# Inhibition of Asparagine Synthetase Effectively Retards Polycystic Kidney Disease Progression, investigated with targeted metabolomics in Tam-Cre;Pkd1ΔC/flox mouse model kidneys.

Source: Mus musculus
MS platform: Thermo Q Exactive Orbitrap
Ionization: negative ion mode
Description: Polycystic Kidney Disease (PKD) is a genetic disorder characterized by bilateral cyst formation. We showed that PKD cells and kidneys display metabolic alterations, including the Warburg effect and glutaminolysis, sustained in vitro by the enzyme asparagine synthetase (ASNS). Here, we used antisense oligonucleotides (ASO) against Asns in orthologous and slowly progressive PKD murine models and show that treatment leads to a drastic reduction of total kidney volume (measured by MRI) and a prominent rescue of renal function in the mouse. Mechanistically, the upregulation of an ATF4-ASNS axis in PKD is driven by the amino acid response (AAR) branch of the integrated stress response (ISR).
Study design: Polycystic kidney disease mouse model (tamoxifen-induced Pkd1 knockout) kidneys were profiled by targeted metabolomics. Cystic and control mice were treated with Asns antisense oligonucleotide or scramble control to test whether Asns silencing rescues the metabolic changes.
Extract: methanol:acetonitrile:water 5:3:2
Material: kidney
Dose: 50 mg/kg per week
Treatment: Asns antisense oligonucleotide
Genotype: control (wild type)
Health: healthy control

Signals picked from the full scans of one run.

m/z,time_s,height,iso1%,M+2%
606.074,34,3.5e6,18,6
288.987,34,2.4e6,7,5
224.023,34,2.2e6,6,5
611.145,34,1.8e6,24,14
302.534,34,1.6e6,26,-
117.019,34,3.4e6,-,-
145.963,34,2.5e6,-,-
161.046,34,1.9e6,-,-
133.014,35,8.5e6,-,-
188.056,35,1.5e6,8,-
232.976,36,6.1e6,8,2
426.022,36,3.0e6,10,-
85.029,36,2.0e6,4,-
174.013,36,1.5e6,-,-
282.916,36,1.3e6,-,-
425.081,36,3.6e6,14,9
135.030,36,3.3e6,-,-
89.024,36,1.1e7,-,-
161.046,36,4.8e6,6,-
147.030,36,2.6e6,6,-
174.041,36,1.9e6,8,-
103.015,36,1.6e6,-,-
132.030,37,7.5e6,5,1
171.006,37,6.0e6,4,-
177.040,37,1.2e6,-,-
131.035,37,1.1e6,11,31
146.046,37,2.5e7,6,1
89.024,37,2.1e7,-,-
193.035,37,1.6e7,7,2
357.083,37,4.4e6,16,-
229.012,37,1.3e6,-,-
195.051,37,4.7e7,6,1
96.970,37,8.9e6,-,-
324.094,37,6.3e6,12,-
286.060,37,5.4e6,10,-
308.099,37,2.9e6,14,-
132.946,37,2.4e6,-,-
174.041,37,2.2e6,6,-
267.072,37,1.3e6,9,-
165.040,37,1.2e7,6,-
135.030,37,1.0e7,5,1
149.046,37,7.9e6,5,-
78.919,37,1.2e6,-,-
262.057,37,1.0e6,25,20
175.025,38,3.6e7,6,1
103.015,38,4.1e6,-,-
323.029,38,1.7e6,11,-
119.035,38,1.4e6,-,-
115.004,38,1.3e6,-,-
244.976,38,1.1e6,-,-
216.981,38,3.1e7,7,3
179.056,38,1.0e7,7,2
168.043,38,1.0e7,4,-
246.992,38,9.2e6,8,4
218.035,38,8.9e6,6,37
124.991,38,8.3e6,2,4
140.012,38,4.5e6,-,-
187.042,38,2.8e6,-,-
78.959,38,1.8e6,-,-
177.040,38,1.8e6,-,-
323.078,38,1.8e6,-,-
381.013,38,1.5e6,-,-
144.030,38,1.3e6,-,-
87.009,38,1.2e6,-,-
89.024,38,5.4e7,3,-
134.895,38,9.0e6,-,-
347.040,38,6.8e6,10,-
187.072,38,6.2e6,6,-
128.035,38,5.6e6,5,-
231.992,38,5.0e6,-,-
80.917,38,2.2e6,-,-
163.061,38,2.1e6,-,-
362.051,38,1.9e6,-,-
300.040,38,1.7e6,-,-
173.057,38,1.7e6,-,-
158.046,38,1.3e6,-,-
152.002,38,1.3e6,-,-
380.062,38,1.2e6,-,-
190.072,38,1.2e6,-,-
287.052,38,1.1e6,28,-
135.895,38,1.0e6,-,-
230.997,39,1.4e7,7,4
189.040,39,9.1e6,7,-
365.018,39,4.5e6,-,-
136.892,39,3.1e6,-,-
306.077,39,2.8e6,11,-
74.025,39,1.5e6,-,-
228.064,39,1.4e6,-,-
204.088,39,1.3e6,-,-
131.046,39,1.3e6,-,-
103.040,39,1.2e6,-,-
274.003,39,3.9e6,10,-
292.072,39,3.1e6,-,-
104.035,39,2.8e6,5,-
160.062,39,1.9e6,-,-
303.062,39,1.8e6,-,-
254.982,39,7.9e7,7,-
167.021,39,1.1e7,-,-
258.992,39,9.8e6,10,-
166.018,39,8.1e6,-,-
381.110,39,4.9e6,-,-
239.077,39,4.0e6,8,-
242.080,39,3.9e6,8,-
88.040,39,3.1e6,-,-
249.022,39,3.0e6,-,-
131.046,39,2.6e6,-,-
216.099,39,2.1e6,-,-
371.098,39,1.4e6,-,-
133.992,39,1.1e6,-,-
261.007,39,4.5e7,10,4
124.007,39,3.7e7,2,4
145.062,39,1.0e7,5,7
215.033,39,7.6e6,6,30
74.025,39,5.4e6,3,-
302.101,39,5.4e6,10,-
225.062,39,4.6e6,7,24
271.004,39,4.5e6,6,-
104.035,39,4.0e6,3,-
316.117,39,4.0e6,11,-
282.989,39,3.3e6,-,-
277.002,39,1.5e6,-,-
239.092,39,1.5e6,-,-
181.966,39,1.2e6,-,-
174.077,39,1.2e6,-,-
292.059,39,1.2e6,-,-
346.056,40,1.0e7,-,-
141.017,40,1.0e7,-,-
118.051,40,8.5e6,-,-
298.114,40,5.1e6,-,-
191.995,40,2.0e6,-,-
269.088,40,1.7e6,-,-
268.104,40,1.4e6,-,-
242.997,40,1.4e6,11,-
213.049,40,1.4e6,-,-
285.062,40,1.4e6,-,-
325.125,40,1.2e6,-,-
217.048,40,1.1e6,-,-
304.071,40,1.0e6,-,-
265.048,40,1.0e6,-,-
284.099,40,1.0e6,-,-
148.973,40,1.0e6,-,-
181.072,40,1.5e7,6,-
179.056,40,1.1e7,-,-
186.038,40,2.2e6,-,-
206.010,40,2.1e6,-,-
662.102,40,1.8e6,-,-
156.028,40,1.6e6,-,-
170.043,40,1.4e6,-,-
119.035,40,1.4e6,-,-
260.023,40,1.2e6,-,-
101.024,40,1.2e6,-,-
71.014,40,1.1e6,-,-
273.007,40,4.5e6,-,-
151.061,40,3.8e6,-,-
253.093,40,2.2e6,-,-
193.072,40,2.1e6,-,-
130.062,40,2.0e6,-,-
198.050,40,1.7e6,-,-
154.062,40,4.9e6,-,-
245.012,41,1.6e8,10,4
157.037,41,2.0e7,-,-
266.994,41,1.5e7,10,-
114.056,41,3.0e6,-,-
348.997,41,2.9e6,-,-
239.040,41,2.6e6,-,-
225.024,41,2.2e6,-,-
334.982,41,2.2e6,-,-
122.003,41,2.1e6,-,-
321.043,41,1.7e6,-,-
196.059,41,1.3e6,-,-
307.027,41,1.2e6,-,-
389.030,41,1.1e6,-,-
246.012,41,1.0e6,-,-
116.072,41,1.1e7,6,-
275.023,41,9.3e6,13,4
218.103,41,6.4e6,-,-
68.996,41,6.0e6,-,-
198.075,41,5.5e6,9,-
203.997,41,4.9e6,-,-
249.007,41,2.6e6,-,-
223.082,41,2.5e6,-,-
217.108,41,1.8e6,-,-
222.098,41,1.7e6,-,-
117.056,41,1.7e6,-,-
301.057,41,1.6e6,-,-
315.072,41,1.6e6,-,-
186.073,41,1.3e6,-,-
163.061,41,1.3e6,-,-
209.067,41,1.2e6,-,-
252.046,41,1.1e6,-,-
385.187,41,1.1e6,-,-
308.078,41,1.0e6,-,-
172.991,41,4.8e7,6,5
199.997,41,2.9e7,-,-
178.067,41,2.3e7,-,-
182.046,41,2.1e7,10,-
112.986,41,1.6e7,4,-
215.002,41,1.4e7,9,-
185.075,41,1.4e7,15,-
188.986,41,1.2e7,-,-
